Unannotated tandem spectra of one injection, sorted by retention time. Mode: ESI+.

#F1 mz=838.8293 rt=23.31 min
[90.9763, 100]
[95.0853, 7]
[115.0767, 4]
[132.9923, 4]
[158.9639, 28]
[163.1068, 4]
[173.1085, 5]
[175.0351, 5]
[198.9943, 5]
[214.1620, 5]
[214.9910, 7]
[224.2064, 6]
[226.9523, 90]
[227.0857, 6]
[227.9577, 5]
[283.2354, 5]
[290.1831, 4]
[292.9253, 7]
[294.9396, 6]
[297.0977, 5]
[315.0997, 7]
[332.2208, 4]
[362.7224, 4]
[362.9224, 13]
[363.9272, 6]
[384.0679, 5]
[408.1952, 5]
[424.3936, 6]
[430.9152, 25]
[432.2203, 5]
[498.8975, 7]
[507.4121, 5]
[644.4153, 5]
[787.5258, 5]
[806.5459, 6]
[807.0569, 6]

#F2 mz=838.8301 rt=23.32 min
[55.0448, 12]
[81.0292, 6]
[90.9762, 100]
[91.9783, 6]
[112.1132, 6]
[156.9566, 7]
[157.1214, 6]
[158.9652, 35]
[162.1284, 4]
[178.9639, 5]
[189.0845, 4]
[195.2055, 7]
[220.1676, 5]
[226.9512, 80]
[242.1291, 4]
[259.1466, 7]
[292.9338, 10]
[294.9394, 16]
[307.2148, 4]
[361.2094, 5]
[362.9282, 17]
[363.9221, 5]
[371.2367, 4]
[374.2900, 4]
[381.2285, 4]
[384.1668, 5]
[430.9130, 27]
[446.7998, 5]
[472.3958, 4]
[498.8998, 5]
[566.8906, 4]
[634.8752, 4]
[691.5588, 4]
[750.6812, 4]
[808.0455, 5]
[837.0663, 4]

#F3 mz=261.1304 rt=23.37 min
[93.0726, 10]
[128.0503, 8]
[132.9866, 10]
[146.0596, 28]
[175.1347, 7]
[193.8336, 4]
[261.1318, 100]

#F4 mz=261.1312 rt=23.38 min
[67.0543, 8]
[78.0460, 10]
[146.0620, 15]
[147.0690, 7]
[160.9762, 6]
[175.0585, 8]
[193.1310, 5]
[261.1296, 100]

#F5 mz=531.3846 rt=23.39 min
[64.9759, 4]
[90.9760, 3]
[93.0714, 4]
[140.0310, 2]
[158.9641, 4]
[174.1290, 3]
[207.0979, 4]
[210.1270, 4]
[211.1348, 3]
[223.1302, 3]
[226.9556, 3]
[228.9625, 3]
[236.1215, 2]
[239.1289, 3]
[242.1926, 6]
[249.1534, 5]
[252.1709, 2]
[262.1480, 6]
[263.1593, 2]
[290.0285, 2]
[305.2081, 4]
[306.2301, 4]
[364.2979, 4]
[367.2151, 2]
[375.2924, 3]
[376.2971, 3]
[390.3099, 3]
[392.3333, 4]
[403.3240, 4]
[420.3583, 3]
[432.3638, 3]
[434.3708, 2]
[500.4376, 3]
[529.3571, 4]
[529.4152, 3]
[531.3854, 100]

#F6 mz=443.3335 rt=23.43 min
[83.0868, 7]
[101.0746, 4]
[113.0382, 6]
[132.0825, 5]
[147.1030, 4]
[158.9617, 4]
[161.1212, 4]
[174.1286, 6]
[236.1412, 5]
[248.1427, 4]
[303.1198, 3]
[306.2111, 7]
[390.1978, 5]
[399.1739, 4]
[412.2960, 3]
[441.3011, 3]
[443.3342, 100]

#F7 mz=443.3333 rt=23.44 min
[71.0860, 3]
[83.0836, 5]
[170.9709, 3]
[171.0872, 7]
[174.1271, 5]
[217.0996, 4]
[260.1397, 4]
[289.1764, 5]
[314.2817, 7]
[380.2233, 5]
[397.2470, 8]
[397.3603, 6]
[443.3325, 100]

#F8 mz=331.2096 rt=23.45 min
[80.9719, 10]
[132.0806, 5]
[134.0980, 7]
[143.0762, 7]
[150.0541, 7]
[157.0899, 7]
[158.0953, 8]
[163.1479, 11]
[168.0851, 6]
[170.0970, 4]
[171.1017, 11]
[179.1046, 5]
[191.1779, 4]
[194.1166, 6]
[195.1210, 7]
[240.2699, 7]
[244.8607, 6]
[247.0856, 4]
[264.1229, 7]
[273.1409, 6]
[275.1547, 5]
[282.1336, 4]
[285.1348, 7]
[299.1551, 5]
[300.1642, 4]
[315.1432, 8]
[315.1877, 5]
[331.2099, 100]

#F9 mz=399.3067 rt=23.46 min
[81.0175, 12]
[90.9771, 9]
[101.0747, 4]
[159.1180, 6]
[165.1121, 7]
[180.1001, 3]
[187.0583, 5]
[194.0886, 8]
[194.1149, 6]
[195.1183, 6]
[198.1278, 6]
[199.1356, 5]
[210.1100, 9]
[250.1592, 5]
[286.2502, 4]
[289.1848, 4]
[302.1818, 6]
[361.1882, 5]
[399.3072, 100]

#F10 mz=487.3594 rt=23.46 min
[80.9485, 4]
[81.0171, 3]
[90.9762, 15]
[94.0262, 4]
[118.0855, 4]
[147.1046, 3]
[149.0237, 4]
[156.9538, 3]
[158.9650, 6]
[162.0532, 5]
[165.1133, 5]
[177.0609, 3]
[190.0704, 3]
[191.0765, 3]
[194.1129, 9]
[208.1124, 3]
[216.9230, 10]
[217.0841, 2]
[225.1267, 3]
[239.1234, 2]
[274.1523, 2]
[275.0475, 4]
[275.1727, 3]
[300.1738, 3]
[301.2701, 6]
[318.2150, 2]
[339.3139, 2]
[350.2310, 3]
[360.2685, 2]
[388.3091, 3]
[444.3574, 3]
[447.3667, 3]
[485.3977, 3]
[487.3594, 100]

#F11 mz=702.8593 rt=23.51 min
[45.0324, 3]
[80.9476, 4]
[89.0616, 4]
[90.9768, 66]
[102.0739, 2]
[147.0994, 3]
[156.9572, 4]
[158.9627, 23]
[158.9998, 2]
[174.0889, 4]
[174.1286, 2]
[184.1182, 3]
[198.1248, 5]
[226.9517, 100]
[227.0429, 3]
[227.9581, 3]
[228.9583, 3]
[229.0927, 3]
[265.0250, 3]
[281.0508, 2]
[294.9370, 3]
[296.2394, 3]
[307.1140, 4]
[355.0714, 4]
[362.9298, 7]
[366.2233, 4]
[434.3736, 2]
[462.3949, 3]
[476.4209, 3]
[564.2971, 3]
[589.3928, 3]
[604.5757, 3]
[632.6213, 3]
[647.4265, 3]
[700.5792, 3]
[700.6680, 13]

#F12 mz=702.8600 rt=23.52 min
[82.9441, 3]
[90.9764, 55]
[148.1182, 3]
[149.1194, 3]
[158.9653, 17]
[177.1140, 4]
[208.0329, 4]
[210.1265, 5]
[214.1623, 4]
[226.9513, 100]
[282.2232, 2]
[293.9782, 3]
[294.9400, 4]
[356.0700, 4]
[362.9258, 14]
[376.3036, 4]
[408.3682, 2]
[430.9117, 5]
[588.4227, 2]
[688.6849, 3]
[700.4755, 4]
[700.5584, 2]
[700.6732, 17]

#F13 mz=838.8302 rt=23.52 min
[90.9764, 100]
[91.9827, 3]
[92.9864, 5]
[158.9651, 14]
[174.0934, 3]
[197.0098, 4]
[226.9515, 68]
[227.9461, 5]
[228.9549, 3]
[239.1177, 4]
[294.9384, 7]
[303.1906, 7]
[341.2007, 5]
[349.1647, 5]
[360.9288, 3]
[362.9275, 22]
[363.9316, 5]
[364.3995, 3]
[364.9356, 6]
[430.9140, 19]
[431.9163, 4]
[432.7257, 3]
[433.1773, 4]
[445.7841, 5]
[465.1966, 5]
[498.9014, 5]
[500.8863, 5]
[507.1074, 3]
[566.8871, 4]
[672.5430, 3]
[679.5153, 3]
[795.5732, 3]
[836.5451, 3]
[836.5721, 3]
[837.0663, 5]
[837.0930, 4]

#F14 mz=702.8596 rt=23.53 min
[59.0619, 5]
[81.0707, 3]
[83.0851, 4]
[89.0594, 8]
[90.9766, 72]
[92.9804, 4]
[131.0710, 3]
[132.0845, 5]
[133.0877, 2]
[134.0967, 2]
[156.9532, 4]
[158.9641, 10]
[173.1080, 3]
[174.0951, 3]
[177.1506, 2]
[207.0329, 4]
[226.9518, 100]
[271.1453, 2]
[280.9962, 3]
[281.0528, 3]
[282.2232, 2]
[292.9272, 4]
[294.9381, 5]
[314.1869, 3]
[338.2804, 2]
[362.9239, 13]
[371.1021, 2]
[372.1049, 3]
[416.0352, 3]
[430.9166, 2]
[448.3860, 2]
[486.3784, 2]
[487.3912, 3]
[507.0722, 2]
[657.3086, 2]
[700.6718, 4]

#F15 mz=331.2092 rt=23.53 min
[59.0609, 3]
[83.0851, 9]
[86.0988, 7]
[107.0865, 7]
[144.0811, 6]
[156.9563, 8]
[158.0940, 6]
[170.0953, 5]
[195.0043, 5]
[219.1340, 7]
[223.1351, 8]
[223.1525, 3]
[229.0761, 6]
[240.1949, 5]
[261.2175, 5]
[273.1378, 4]
[284.1612, 3]
[286.1441, 8]
[299.1517, 11]
[299.1761, 4]
[300.1580, 4]
[331.2096, 100]

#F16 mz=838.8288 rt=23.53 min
[90.9767, 100]
[91.9796, 5]
[109.1038, 5]
[120.9721, 5]
[129.9909, 8]
[149.1207, 6]
[153.0491, 5]
[156.9570, 6]
[158.9650, 32]
[174.0857, 4]
[183.1136, 7]
[187.0595, 6]
[194.0993, 6]
[226.9517, 84]
[232.9867, 6]
[292.9334, 7]
[294.9380, 37]
[294.9573, 6]
[319.1183, 5]
[362.9258, 66]
[393.1971, 4]
[430.9143, 39]
[472.2937, 6]
[531.4733, 7]
[545.3048, 5]
[599.4028, 6]
[634.8904, 8]
[642.5018, 5]
[672.8489, 5]
[701.6426, 5]
[802.5632, 7]
[818.2125, 10]
[836.0417, 8]
[836.5829, 10]
[836.7751, 9]
[836.8948, 5]

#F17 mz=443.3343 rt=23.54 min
[57.0337, 8]
[145.9930, 4]
[157.0270, 2]
[158.9634, 4]
[160.1163, 3]
[162.1313, 4]
[170.1190, 5]
[235.0933, 2]
[238.9521, 4]
[241.0478, 4]
[262.1375, 3]
[268.7381, 3]
[273.1642, 5]
[287.1602, 6]
[288.1732, 4]
[306.9453, 6]
[308.1258, 4]
[309.1075, 5]
[312.1660, 2]
[351.1797, 6]
[399.1962, 4]
[399.2330, 3]
[441.2988, 4]
[443.3351, 100]

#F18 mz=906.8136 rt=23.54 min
[73.0472, 9]
[90.9767, 100]
[92.9821, 6]
[123.1033, 11]
[147.0669, 8]
[156.9544, 24]
[158.9628, 44]
[174.1307, 11]
[179.0008, 16]
[224.9384, 8]
[226.9512, 84]
[292.9304, 7]
[294.9384, 8]
[296.9443, 10]
[319.1267, 7]
[329.1932, 9]
[332.2234, 5]
[362.9268, 38]
[370.8662, 10]
[430.9164, 13]
[445.2744, 10]
[468.8872, 6]
[498.9050, 22]
[528.4065, 9]
[567.9153, 5]
[777.5693, 4]
[873.0733, 11]
[904.6207, 8]

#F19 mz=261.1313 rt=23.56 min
[106.0673, 8]
[121.0900, 7]
[146.0633, 13]
[159.0745, 6]
[175.0642, 7]
[194.1192, 5]
[205.0825, 9]
[261.1313, 100]

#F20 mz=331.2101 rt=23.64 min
[61.0847, 7]
[76.0782, 8]
[90.9775, 7]
[109.0813, 9]
[128.9529, 6]
[144.0816, 3]
[157.0900, 5]
[158.0939, 4]
[170.1026, 7]
[171.1024, 4]
[182.0949, 6]
[194.1129, 7]
[217.0893, 3]
[260.1248, 5]
[270.1345, 3]
[285.1359, 4]
[299.1676, 3]
[300.1603, 9]
[301.1738, 3]
[315.1769, 5]
[316.1931, 3]
[331.2088, 100]

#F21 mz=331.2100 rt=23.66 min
[101.0698, 4]
[115.0512, 7]
[131.0685, 7]
[132.0753, 7]
[144.0790, 8]
[158.0952, 4]
[171.1080, 6]
[172.1095, 6]
[185.1248, 10]
[198.1226, 4]
[259.1351, 6]
[274.1385, 8]
[284.2069, 6]
[284.2597, 3]
[285.1356, 5]
[286.1482, 6]
[300.1614, 4]
[301.1673, 11]
[315.1832, 3]
[331.2087, 100]

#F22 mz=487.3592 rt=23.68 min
[62.9807, 5]
[80.9494, 6]
[81.0170, 18]
[90.9784, 5]
[91.9788, 3]
[128.9527, 3]
[148.0858, 2]
[150.0874, 3]
[156.9543, 3]
[158.9642, 3]
[165.1130, 11]
[170.0991, 3]
[174.1286, 6]
[189.0462, 4]
[190.1228, 2]
[192.0770, 5]
[194.1138, 14]
[216.9229, 9]
[222.1247, 4]
[226.9463, 4]
[232.1102, 3]
[248.1457, 5]
[249.1046, 4]
[265.9594, 2]
[274.1570, 5]
[288.1764, 3]
[333.2463, 3]
[344.2362, 4]
[350.2316, 3]
[400.3018, 5]
[428.3261, 4]
[459.2390, 3]
[459.3832, 3]
[461.3978, 3]
[485.3425, 3]
[487.3603, 100]

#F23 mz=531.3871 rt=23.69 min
[71.0823, 3]
[90.9760, 6]
[101.0712, 3]
[132.9864, 4]
[158.9695, 8]
[173.1198, 3]
[175.0834, 4]
[176.1365, 4]
[179.0018, 4]
[182.1014, 3]
[184.1225, 3]
[200.9510, 4]
[208.1096, 3]
[209.1189, 4]
[217.1742, 3]
[221.1176, 4]
[224.1446, 5]
[226.9523, 3]
[235.9003, 2]
[236.1487, 4]
[240.1748, 5]
[253.1778, 4]
[260.0537, 6]
[282.2251, 3]
[295.1532, 2]
[306.2210, 3]
[333.2581, 3]
[350.2924, 2]
[430.3288, 3]
[463.2702, 3]
[488.4165, 4]
[492.0843, 2]
[494.2527, 2]
[504.4575, 4]
[529.5563, 3]
[531.3884, 100]

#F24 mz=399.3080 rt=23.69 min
[81.0209, 10]
[90.9785, 9]
[122.0639, 3]
[129.9871, 6]
[133.0892, 4]
[134.0274, 6]
[157.0883, 6]
[162.1270, 5]
[190.1207, 5]
[195.1182, 5]
[195.9972, 6]
[210.1084, 5]
[212.9877, 3]
[225.0709, 3]
[246.1962, 4]
[259.1190, 5]
[284.2338, 3]
[311.1417, 8]
[355.2172, 3]
[397.3627, 5]
[399.3062, 100]

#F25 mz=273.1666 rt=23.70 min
[70.0645, 9]
[124.0898, 11]
[137.0972, 11]
[146.0594, 4]
[158.0959, 7]
[188.0066, 4]
[192.1011, 7]
[203.1747, 9]
[216.0248, 10]
[239.1266, 10]
[273.1662, 100]

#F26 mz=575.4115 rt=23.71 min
[52.9996, 9]
[80.9479, 4]
[101.0707, 8]
[135.1041, 6]
[169.0930, 11]
[176.9394, 7]
[185.1180, 6]
[198.1280, 11]
[199.1361, 5]
[208.1124, 7]
[212.1466, 7]
[213.1159, 6]
[216.9184, 5]
[219.1776, 8]
[251.1641, 8]
[278.1914, 19]
[279.1048, 9]
[302.9695, 4]
[336.2770, 4]
[350.1548, 6]
[363.2823, 5]
[364.2854, 10]
[385.2584, 5]
[392.3398, 6]
[403.3144, 5]
[404.2402, 6]
[406.3542, 4]
[419.1961, 4]
[434.3787, 4]
[448.3889, 7]
[502.4413, 6]
[516.4599, 6]
[560.5168, 6]
[573.4432, 6]
[573.5167, 11]
[575.4134, 100]

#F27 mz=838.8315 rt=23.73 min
[59.0596, 9]
[90.9765, 100]
[91.9793, 11]
[101.0707, 9]
[156.9512, 4]
[158.0977, 7]
[158.9625, 21]
[170.0985, 4]
[171.0339, 3]
[200.1458, 3]
[226.9509, 59]
[227.9553, 5]
[228.9572, 5]
[244.0544, 5]
[294.9429, 8]
[298.0175, 9]
[315.9512, 3]
[317.2024, 5]
[345.2429, 4]
[362.9270, 25]
[393.2102, 4]
[399.2024, 6]
[409.2721, 4]
[429.0559, 5]
[430.9146, 39]
[431.9143, 5]
[498.9056, 3]
[718.4153, 3]
[809.6808, 6]
[824.4058, 3]
[829.2314, 8]
[836.0746, 3]
[836.5746, 26]
[836.7666, 4]
[836.8761, 3]
[837.0688, 7]

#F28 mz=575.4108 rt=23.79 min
[55.0533, 6]
[59.0606, 8]
[83.0882, 6]
[130.1588, 4]
[137.1115, 6]
[144.0922, 7]
[160.1154, 7]
[174.1270, 4]
[174.9400, 5]
[175.1146, 4]
[184.1135, 4]
[187.1304, 4]
[196.1156, 9]
[198.1246, 4]
[209.1153, 6]
[214.1675, 8]
[222.1295, 8]
[226.1671, 5]
[231.0819, 6]
[252.1806, 6]
[264.1711, 4]
[267.1991, 6]
[327.2823, 4]
[348.2690, 5]
[364.2947, 4]
[407.3087, 4]
[414.1979, 5]
[418.3359, 6]
[432.2550, 5]
[457.3167, 5]
[473.2881, 6]
[501.4696, 5]
[573.4436, 5]
[573.4617, 4]
[573.5260, 5]
[575.4102, 100]

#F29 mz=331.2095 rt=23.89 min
[60.0816, 14]
[98.9835, 13]
[101.0713, 9]
[115.0768, 9]
[158.0954, 6]
[170.0965, 8]
[185.1218, 11]
[194.1159, 15]
[208.1124, 8]
[259.1294, 4]
[262.0718, 7]
[272.1317, 6]
[285.1405, 6]
[287.1549, 6]
[288.2022, 9]
[299.1599, 11]
[300.1737, 6]
[303.2261, 9]
[310.1591, 5]
[316.2020, 7]
[318.2091, 6]
[331.2089, 100]

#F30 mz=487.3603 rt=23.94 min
[80.9461, 11]
[87.0995, 3]
[90.9763, 14]
[94.0281, 6]
[118.0635, 4]
[122.9266, 4]
[130.0637, 3]
[141.0909, 3]
[150.0890, 5]
[158.9635, 10]
[165.1114, 26]
[174.1291, 3]
[190.1582, 10]
[194.1127, 10]
[198.1268, 6]
[204.0956, 3]
[207.0892, 3]
[210.1111, 7]
[216.9221, 15]
[219.0988, 2]
[226.9524, 4]
[246.1301, 6]
[261.1518, 4]
[276.1795, 4]
[304.2065, 3]
[322.2503, 4]
[345.2432, 4]
[349.1680, 4]
[350.2341, 4]
[370.2425, 4]
[416.3345, 3]
[442.3455, 3]
[444.3607, 2]
[485.3976, 4]
[485.4898, 3]
[487.3600, 100]

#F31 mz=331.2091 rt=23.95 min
[60.0804, 9]
[98.9864, 5]
[132.9879, 8]
[144.0793, 9]
[156.0807, 10]
[157.0926, 5]
[158.0975, 14]
[170.0952, 9]
[180.0805, 8]
[194.1145, 6]
[259.1313, 5]
[265.1425, 5]
[283.2390, 7]
[285.1408, 6]
[286.1445, 5]
[298.1498, 5]
[301.1698, 14]
[302.1710, 12]
[314.7315, 7]
[315.1836, 8]
[331.2098, 100]

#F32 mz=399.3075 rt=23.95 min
[69.0731, 4]
[81.0183, 32]
[94.0252, 8]
[102.0801, 4]
[102.1277, 5]
[137.0912, 5]
[150.0515, 2]
[165.1116, 4]
[166.1140, 5]
[194.0163, 4]
[194.0292, 8]
[202.0929, 6]
[212.0168, 4]
[232.1022, 3]
[237.0653, 3]
[259.1440, 4]
[263.1255, 2]
[331.1898, 2]
[354.2112, 3]
[369.8471, 5]
[399.3083, 100]

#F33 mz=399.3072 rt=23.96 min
[55.0183, 4]
[81.0185, 5]
[94.0261, 5]
[101.0699, 6]
[122.0576, 5]
[139.0747, 4]
[150.0898, 2]
[158.9634, 5]
[159.1202, 5]
[164.1065, 3]
[165.1128, 9]
[185.0702, 6]
[194.1129, 13]
[197.0977, 4]
[197.1533, 3]
[202.0597, 5]
[210.1103, 6]
[256.0780, 3]
[272.1419, 3]
[282.1291, 4]
[330.1966, 2]
[331.1158, 4]
[359.2391, 4]
[369.2413, 3]
[381.3177, 5]
[385.2234, 5]
[399.3073, 100]

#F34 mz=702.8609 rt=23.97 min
[45.0317, 3]
[90.9763, 27]
[133.0837, 2]
[158.9687, 3]
[160.0863, 5]
[177.1072, 4]
[201.1519, 2]
[216.1721, 3]
[226.9510, 100]
[257.1105, 4]
[294.9428, 5]
[297.2413, 2]
[298.2531, 3]
[318.1921, 2]
[362.9228, 6]
[367.2321, 3]
[430.9172, 3]
[437.3958, 2]
[598.3917, 3]
[700.6722, 3]

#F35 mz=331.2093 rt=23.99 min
[86.0973, 7]
[115.0547, 6]
[123.0841, 6]
[138.0968, 6]
[143.0710, 7]
[157.0890, 9]
[158.0981, 12]
[171.1063, 6]
[179.0704, 9]
[181.0815, 4]
[184.1135, 6]
[198.1263, 7]
[224.1422, 4]
[240.2677, 6]
[272.1317, 8]
[273.1870, 5]
[288.1568, 6]
[288.6901, 7]
[331.2112, 100]

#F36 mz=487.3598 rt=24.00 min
[80.9467, 16]
[81.0178, 8]
[84.9642, 4]
[90.9748, 9]
[90.9828, 4]
[94.0246, 7]
[101.0708, 6]
[103.9893, 5]
[158.9660, 5]
[164.1037, 5]
[165.1127, 17]
[190.0657, 5]
[194.1154, 22]
[210.1085, 6]
[216.9222, 9]
[217.0114, 5]
[218.0979, 4]
[226.9521, 11]
[236.0884, 4]
[245.1103, 3]
[250.1593, 6]
[266.9688, 4]
[283.0298, 5]
[306.2465, 3]
[332.2351, 4]
[362.2850, 3]
[374.2810, 3]
[415.3119, 8]
[421.1385, 5]
[445.3312, 4]
[446.2576, 4]
[446.3433, 5]
[447.3441, 4]
[448.3625, 4]
[485.4555, 3]
[487.3589, 100]

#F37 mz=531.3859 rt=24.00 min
[67.0527, 7]
[86.1017, 6]
[90.9759, 5]
[101.0597, 4]
[132.0822, 6]
[159.0981, 4]
[159.1139, 5]
[170.0952, 6]
[174.1291, 4]
[197.1243, 6]
[198.1272, 6]
[203.0815, 3]
[209.1155, 4]
[226.9517, 6]
[249.1442, 3]
[254.1907, 5]
[262.1625, 5]
[266.1359, 4]
[306.2214, 3]
[324.2647, 6]
[327.2283, 4]
[334.2520, 5]
[341.1979, 7]
[346.2540, 5]
[347.2133, 5]
[349.2757, 5]
[364.3011, 4]
[377.3069, 4]
[402.3457, 3]
[417.3337, 5]
[433.3572, 5]
[435.3786, 3]
[464.1444, 5]
[489.4176, 4]
[501.4270, 4]
[531.3870, 100]

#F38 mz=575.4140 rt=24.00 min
[90.9782, 7]
[122.1036, 3]
[133.0876, 5]
[156.9525, 4]
[185.1166, 6]
[198.1334, 2]
[213.1497, 5]
[220.1116, 5]
[224.1448, 4]
[226.1566, 7]
[238.1587, 3]
[252.1765, 2]
[254.0965, 4]
[257.2131, 4]
[277.1809, 2]
[281.1169, 4]
[285.2415, 4]
[315.1552, 2]
[317.2079, 3]
[334.2517, 3]
[335.2608, 3]
[350.2865, 3]
[365.3010, 3]
[378.3115, 6]
[387.2784, 4]
[396.3507, 3]
[397.9408, 2]
[406.3740, 3]
[421.1390, 3]
[502.4388, 2]
[516.4639, 3]
[543.4631, 4]
[545.3348, 3]
[573.3538, 3]
[573.5193, 10]
[575.4108, 100]

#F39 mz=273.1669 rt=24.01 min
[62.9817, 8]
[101.0719, 5]
[111.0428, 11]
[121.0118, 5]
[188.0050, 4]
[189.1130, 9]
[273.1704, 100]

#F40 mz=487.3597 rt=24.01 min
[74.0954, 4]
[80.9491, 8]
[81.0169, 4]
[81.0680, 8]
[90.9764, 8]
[106.0647, 3]
[120.0866, 4]
[150.0885, 3]
[158.9590, 2]
[165.1118, 6]
[192.1045, 5]
[194.1115, 7]
[210.1108, 4]
[216.9224, 4]
[217.9918, 4]
[219.0242, 3]
[221.1290, 3]
[226.9522, 12]
[232.9036, 3]
[246.1184, 2]
[248.1401, 4]
[274.1519, 5]
[287.0841, 3]
[302.1918, 4]
[305.1640, 3]
[315.2304, 3]
[374.4194, 2]
[376.2997, 4]
[403.3181, 4]
[445.3471, 2]
[446.3505, 2]
[485.3934, 3]
[487.3603, 100]

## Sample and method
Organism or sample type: Pseudomonas aeruginosa
Acquired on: timsTOF Pro
Run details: method: reversed-phase C18 LC-MS, ESI positive, timsTOF Pro; material: bacterial cell pellet; time: grown to OD600 about 2; medium: LB medium; strain: isolate ESP088; extract: methanol
Dataset: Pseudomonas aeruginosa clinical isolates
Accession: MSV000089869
